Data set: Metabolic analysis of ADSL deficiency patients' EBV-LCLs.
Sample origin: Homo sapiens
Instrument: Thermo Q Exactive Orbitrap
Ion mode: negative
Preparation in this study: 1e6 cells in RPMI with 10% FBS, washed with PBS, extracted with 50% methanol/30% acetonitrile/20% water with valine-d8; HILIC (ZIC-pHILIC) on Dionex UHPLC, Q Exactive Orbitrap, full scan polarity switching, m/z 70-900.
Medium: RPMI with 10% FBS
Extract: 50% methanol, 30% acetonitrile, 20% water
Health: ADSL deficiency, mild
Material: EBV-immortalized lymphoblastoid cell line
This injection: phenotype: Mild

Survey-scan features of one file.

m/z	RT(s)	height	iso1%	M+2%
100.986	19	1.9e6	2	-
100.986	38	1.9e6	-	-
84.009	38	7.8e5	-	-
94.981	48	4.9e6	-	-
100.986	56	1.9e6	-	-
100.986	61	1.8e6	-	-
143.108	68	1.3e6	-	-
885.552	75	5.7e6	52	-
788.549	75	2.8e6	49	44
836.546	75	2.5e6	49	28
834.531	75	2.3e6	60	-
747.520	75	2.2e6	74	-
812.547	75	1.2e6	57	-
883.537	75	1.2e6	60	-
760.515	75	1.0e6	37	-
786.531	75	8.9e5	44	-
861.552	75	8.9e5	59	-
773.535	75	6.8e5	-	-
774.545	76	7.4e5	68	-
293.180	77	9.7e6	16	4
325.185	77	3.6e6	19	5
339.200	77	2.4e6	20	4
353.201	77	1.2e6	18	5
337.206	77	1.1e6	19	-
381.232	77	9.3e5	16	-
265.148	78	4.6e7	12	4
311.169	78	3.7e6	20	6
655.423	78	3.5e6	46	9
309.175	78	2.0e6	18	-
766.539	78	1.8e6	43	-
297.153	78	1.3e6	19	-
746.515	78	1.3e6	-	-
742.541	78	1.1e6	45	-
283.265	79	5.1e6	18	2
722.515	79	1.2e6	40	18
764.524	79	8.8e5	56	-
868.573	79	6.7e5	44	-
255.233	81	8.2e6	16	1
820.573	81	5.7e6	50	16
846.589	81	2.3e6	51	-
281.249	81	1.4e6	21	-
818.558	81	1.3e6	47	-
844.572	81	7.4e5	52	-
241.218	81	7.3e5	19	-
277.145	82	3.0e6	21	-
303.145	82	2.5e6	13	-
227.202	82	1.6e6	15	-
794.556	82	1.2e6	37	10
251.096	82	1.1e6	11	-
848.603	82	1.0e6	53	14
792.541	83	2.6e6	41	-
199.170	83	1.6e6	15	-
374.245	85	1.1e7	22	3
436.246	85	1.0e6	28	-
763.563	86	1.7e6	43	17
395.244	87	2.1e7	24	3
333.092	90	1.4e7	16	4
192.049	90	6.9e6	10	4
289.102	90	1.3e6	15	-
143.108	92	1.5e6	-	-
165.041	92	9.7e5	-	-
242.176	92	8.5e5	-	-
171.103	96	1.1e6	8	-
237.125	97	8.1e6	12	-
190.054	98	8.6e6	8	-
202.109	98	1.6e6	-	-
192.067	98	1.2e6	-	-
135.045	98	9.9e5	9	-
84.009	101	9.8e5	-	-
169.098	102	2.5e6	-	-
218.104	105	6.0e6	9	-
123.902	105	1.0e6	-	-
102.056	105	8.4e5	-	-
166.054	106	2.8e6	-	-
100.986	107	2.0e6	-	-
116.929	107	1.6e6	-	-
94.981	112	5.8e6	-	-
75.009	112	4.3e6	-	-
115.077	117	2.1e6	-	-
75.009	119	5.8e7	-	-
91.022	120	1.9e6	-	-
75.009	122	7.5e7	-	-
75.009	125	8.1e7	-	-
75.009	126	8.1e7	-	-
115.077	126	2.0e6	-	-
100.986	127	1.8e6	-	-
77.013	127	7.0e5	-	-
75.009	129	9.0e7	-	-
91.022	131	2.1e6	-	-
75.006	132	7.5e5	-	-
93.035	137	4.3e6	-	-
101.061	137	2.9e6	-	-
190.054	137	2.2e6	10	-
76.012	139	2.5e6	-	-
75.009	140	9.0e7	3	1
172.958	140	1.3e6	-	-
248.973	141	7.3e5	-	-
75.009	142	9.1e7	3	1
100.986	142	2.0e6	-	-
87.045	142	1.6e6	-	-
91.022	144	2.2e6	-	-
103.999	144	7.1e5	-	-
101.061	145	2.9e6	-	-
93.035	147	4.9e6	-	-
138.020	147	1.1e6	-	-
143.108	150	1.5e6	-	-
239.140	151	1.6e6	14	-
170.028	151	8.4e5	-	-
115.077	152	2.4e6	-	-
114.936	152	1.0e6	-	-
154.087	152	9.0e5	9	-
130.931	152	8.4e5	-	-
129.092	152	7.7e5	-	-
237.125	154	1.6e7	12	1
135.045	154	5.2e6	10	-
101.061	154	3.3e6	-	-
173.046	154	1.4e6	-	-
202.109	154	7.3e5	-	-
157.051	154	7.3e5	-	-
75.009	155	1.7e7	-	-
190.054	155	9.8e6	-	-
121.030	155	5.9e6	9	-
121.041	155	4.4e6	6	3
176.039	155	3.7e6	-	-
87.045	155	2.1e6	5	-
353.049	155	2.1e6	-	-
178.051	155	1.9e6	8	-
137.036	155	1.9e6	-	-
85.030	155	1.4e6	-	-
129.056	155	1.4e6	7	-
186.114	155	9.0e5	-	-
599.321	155	7.2e5	29	-
159.056	155	6.5e5	-	-
191.083	156	1.2e6	-	-
482.255	156	9.2e5	59	-
192.034	157	7.0e5	7	-
128.035	161	7.1e5	-	-
168.067	162	1.1e6	9	-
87.009	165	1.1e6	-	-
84.009	165	6.8e5	-	-
218.104	170	7.5e6	9	1
166.054	171	3.0e6	-	-
178.051	171	8.0e5	-	-
93.035	173	4.3e6	-	-
130.051	174	1.6e6	6	-
123.902	174	6.6e5	-	-
84.009	179	6.9e5	-	-
89.025	181	5.1e6	-	-
166.018	183	9.9e5	6	-
134.047	186	1.8e6	-	-
89.025	188	1.3e7	5	-
160.062	193	2.1e6	7	-
181.051	194	2.0e6	10	-
172.958	197	2.1e6	-	-
89.023	198	1.2e6	-	-
90.028	199	2.0e6	-	-
187.042	199	1.1e6	7	-
115.077	200	2.2e6	-	-
100.986	202	2.0e6	-	-
89.024	203	5.9e7	-	-
166.054	204	3.1e6	-	-
89.025	209	5.3e7	0	-
90.028	209	1.9e6	-	-
115.077	210	2.1e6	-	-
100.986	210	1.8e6	-	-
146.966	217	2.1e6	-	-
166.054	219	3.1e6	-	-
84.009	220	7.4e5	-	-
164.072	222	3.6e6	10	-
115.077	222	1.9e6	-	-
306.058	224	7.6e5	13	-
146.966	225	1.3e6	-	-
129.039	228	2.9e6	-	-
115.077	228	2.0e6	-	-
87.045	228	1.6e6	-	-
123.902	228	6.6e5	-	-
213.013	232	1.2e6	6	-
89.025	233	6.9e6	-	-
150.017	236	1.5e6	-	-
128.035	237	1.0e8	6	1
123.902	237	8.5e5	-	-
217.083	238	1.5e6	-	-
279.060	238	1.0e6	15	-
129.092	239	7.6e5	-	-
302.001	241	1.6e6	-	-
130.087	243	2.3e6	-	-
87.045	243	1.5e6	-	-
138.020	243	9.8e5	-	-
128.040	243	7.1e5	-	-
166.054	247	3.1e6	-	-
115.077	250	2.1e6	-	-
84.009	255	7.9e5	-	-
89.025	256	4.1e6	-	-
98.025	261	7.1e5	6	-
116.035	263	9.3e5	5	-
146.046	266	2.0e7	0	-
100.986	266	1.9e6	-	-
147.049	266	1.1e6	-	-
123.902	268	7.5e5	-	-
121.030	270	1.0e6	-	-
